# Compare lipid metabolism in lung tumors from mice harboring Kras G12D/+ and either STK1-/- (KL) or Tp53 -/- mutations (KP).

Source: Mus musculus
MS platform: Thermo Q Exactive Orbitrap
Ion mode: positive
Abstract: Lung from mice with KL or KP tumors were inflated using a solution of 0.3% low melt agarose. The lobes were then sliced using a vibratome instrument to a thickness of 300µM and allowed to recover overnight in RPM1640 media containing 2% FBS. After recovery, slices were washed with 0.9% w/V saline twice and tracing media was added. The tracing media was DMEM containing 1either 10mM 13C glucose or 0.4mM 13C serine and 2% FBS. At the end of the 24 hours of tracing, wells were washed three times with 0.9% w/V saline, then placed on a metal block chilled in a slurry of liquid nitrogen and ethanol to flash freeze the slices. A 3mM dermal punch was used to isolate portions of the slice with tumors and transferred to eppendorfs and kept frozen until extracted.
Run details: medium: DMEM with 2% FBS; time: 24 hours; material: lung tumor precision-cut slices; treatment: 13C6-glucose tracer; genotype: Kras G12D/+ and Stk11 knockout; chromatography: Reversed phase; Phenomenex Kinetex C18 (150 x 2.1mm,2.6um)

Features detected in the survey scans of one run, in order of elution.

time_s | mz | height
722 | 841.578 | 1.1e6
722 | 1511.078 | 8.3e5
722 | 1474.124 | 3.3e6
722 | 901.805 | 2.9e6
722 | 1508.062 | 1.7e6
722 | 1498.125 | 1.5e6
722 | 750.543 | 1.5e6
722 | 697.592 | 1.5e6
722 | 814.560 | 1.2e6
722 | 751.586 | 1.1e6
723 | 820.738 | 3.4e6
723 | 861.611 | 2.1e6
723 | 812.544 | 1.7e6
723 | 950.817 | 1.7e6
723 | 899.780 | 1.4e6
723 | 1534.073 | 1.1e6
723 | 868.642 | 1.0e6
723 | 862.785 | 8.8e5
723 | 745.548 | 8.7e6
723 | 858.601 | 6.0e6
723 | 709.551 | 4.0e6
723 | 849.764 | 3.3e6
723 | 973.796 | 3.0e6
723 | 840.574 | 2.8e6
723 | 896.770 | 1.8e6
723 | 780.590 | 1.7e6
723 | 1534.159 | 1.6e6
723 | 632.509 | 1.5e6
723 | 789.523 | 1.4e6
723 | 818.605 | 1.4e6
723 | 1462.122 | 1.3e6
723 | 956.807 | 1.2e6
723 | 972.792 | 1.0e6
723 | 952.736 | 8.5e5
724 | 837.610 | 6.0e6
724 | 824.770 | 4.8e6
724 | 923.780 | 4.3e6
724 | 920.770 | 4.3e6
724 | 1476.135 | 3.5e6
724 | 774.543 | 3.0e6
724 | 826.676 | 2.2e6
724 | 970.786 | 2.1e6
724 | 957.810 | 1.5e6
724 | 781.591 | 1.5e6
724 | 803.649 | 1.3e6
724 | 847.757 | 1.3e6
724 | 1434.125 | 1.3e6
724 | 1537.140 | 1.3e6
724 | 1433.077 | 1.1e6
724 | 953.738 | 1.0e6
724 | 773.589 | 5.6e6
724 | 900.802 | 4.2e6
724 | 1508.141 | 2.6e6
724 | 798.592 | 2.4e6
724 | 994.786 | 2.3e6
724 | 754.537 | 2.2e6
724 | 797.629 | 1.9e6
724 | 740.555 | 1.8e6
724 | 812.557 | 1.7e6
724 | 836.543 | 1.5e6
724 | 717.628 | 1.4e6
724 | 1523.124 | 1.4e6
724 | 736.528 | 1.2e6
724 | 1557.110 | 1.1e6
724 | 1436.139 | 1.1e6
724 | 1335.851 | 1.1e6
724 | 816.553 | 1.0e6
724 | 776.599 | 9.2e5
725 | 1574.151 | 5.0e6
725 | 799.636 | 2.4e6
725 | 1580.141 | 2.1e6
725 | 1598.150 | 1.9e6
725 | 1573.137 | 1.6e6
725 | 778.538 | 1.0e6
725 | 1460.098 | 9.6e5
725 | 1450.122 | 5.2e6
725 | 768.590 | 3.7e6
725 | 1480.130 | 3.3e6
725 | 807.636 | 2.0e6
725 | 628.550 | 8.1e5
726 | 1466.116 | 7.2e6
726 | 1476.097 | 3.7e6
726 | 1408.074 | 3.5e6
726 | 676.528 | 2.0e6
726 | 1535.203 | 1.2e6
726 | 1451.086 | 1.2e6
726 | 1426.121 | 9.7e5
726 | 1465.169 | 2.4e6
726 | 1440.100 | 1.4e6
726 | 1532.103 | 1.2e6
727 | 1490.204 | 4.1e6
728 | 756.643 | 8.5e6
728 | 757.554 | 5.4e6
728 | 1501.241 | 2.8e6
728 | 1503.247 | 1.4e6
728 | 800.598 | 1.2e6
729 | 758.649 | 8.8e6
729 | 1489.201 | 5.0e6
729 | 778.536 | 1.8e6
729 | 767.679 | 4.9e6
729 | 1492.208 | 4.7e6
729 | 1513.181 | 1.3e6
730 | 1496.048 | 5.1e6
730 | 797.587 | 6.2e6
730 | 1514.096 | 2.7e6
730 | 799.595 | 2.2e6
730 | 1532.148 | 2.0e6
730 | 1558.156 | 2.0e6
730 | 607.509 | 1.4e6
730 | 1511.167 | 1.2e6
731 | 692.522 | 4.7e6
731 | 775.596 | 4.1e6
731 | 704.558 | 3.6e6
731 | 1507.152 | 2.7e6
731 | 1533.106 | 1.1e6
731 | 1480.074 | 1.0e6
732 | 816.589 | 7.3e6
732 | 1490.098 | 4.3e6
732 | 770.510 | 1.5e6
732 | 721.558 | 1.1e6
732 | 746.509 | 4.6e6
732 | 754.538 | 4.5e6
732 | 1550.153 | 2.6e6
732 | 1534.158 | 2.5e6
732 | 695.531 | 2.1e6
732 | 1576.166 | 1.1e6
732 | 861.669 | 1.1e6
732 | 1558.116 | 9.8e5
733 | 753.554 | 8.7e6
733 | 1516.110 | 4.4e6
733 | 583.508 | 4.2e6
733 | 1498.059 | 3.5e6
733 | 730.538 | 1.8e6
733 | 1434.090 | 1.7e6
733 | 1506.089 | 1.5e6
733 | 706.512 | 1.2e6
733 | 973.797 | 9.7e5
733 | 1492.113 | 6.8e6
734 | 1536.171 | 4.2e6
734 | 1424.047 | 3.8e6
734 | 1508.106 | 7.9e6
734 | 757.622 | 7.0e6
734 | 706.574 | 4.5e6
734 | 747.599 | 2.5e6
734 | 822.601 | 2.3e6
734 | 1561.178 | 1.6e6
734 | 1594.177 | 1.3e6
734 | 790.684 | 1.1e6
735 | 571.579 | 2.3e6
735 | 553.568 | 2.2e6
735 | 791.688 | 1.5e6
735 | 1512.174 | 1.3e6
735 | 783.662 | 1.1e6
735 | 1514.213 | 8.1e5
736 | 1533.207 | 3.6e6
736 | 1453.074 | 1.6e6
736 | 785.668 | 1.4e6
736 | 1427.064 | 1.3e6
736 | 793.695 | 1.1e6
736 | 770.617 | 5.3e6
736 | 1534.119 | 3.4e6
736 | 787.675 | 2.3e6
736 | 786.582 | 2.2e6
736 | 585.524 | 1.8e6
737 | 769.613 | 6.5e6
737 | 1443.063 | 2.1e6
737 | 781.654 | 2.0e6
737 | 780.553 | 1.7e6
737 | 1567.150 | 1.5e6
737 | 823.604 | 1.3e6
737 | 1481.126 | 4.7e6
737 | 1578.184 | 2.3e6
737 | 786.672 | 1.6e6
737 | 784.665 | 1.0e6
738 | 1478.117 | 7.3e6
738 | 1442.058 | 1.4e6
738 | 1468.074 | 2.8e6
738 | 577.519 | 2.6e6
738 | 730.576 | 2.5e6
738 | 1537.138 | 2.3e6
738 | 731.581 | 2.1e6
739 | 1554.181 | 8.6e6
739 | 1508.164 | 5.2e6
739 | 1477.081 | 2.8e6
739 | 524.466 | 1.3e6
739 | 821.638 | 9.5e5
739 | 1500.079 | 2.4e6
739 | 1560.135 | 2.3e6
739 | 609.524 | 1.3e6
739 | 1577.204 | 1.2e6
740 | 521.456 | 2.5e6
740 | 688.527 | 1.3e6
740 | 773.528 | 1.2e6
740 | 1471.089 | 1.2e6
740 | 1559.194 | 9.8e5
740 | 1555.186 | 8.3e6
740 | 728.604 | 2.8e6
740 | 771.654 | 1.5e6
740 | 1566.148 | 1.3e6
740 | 1602.186 | 1.3e6
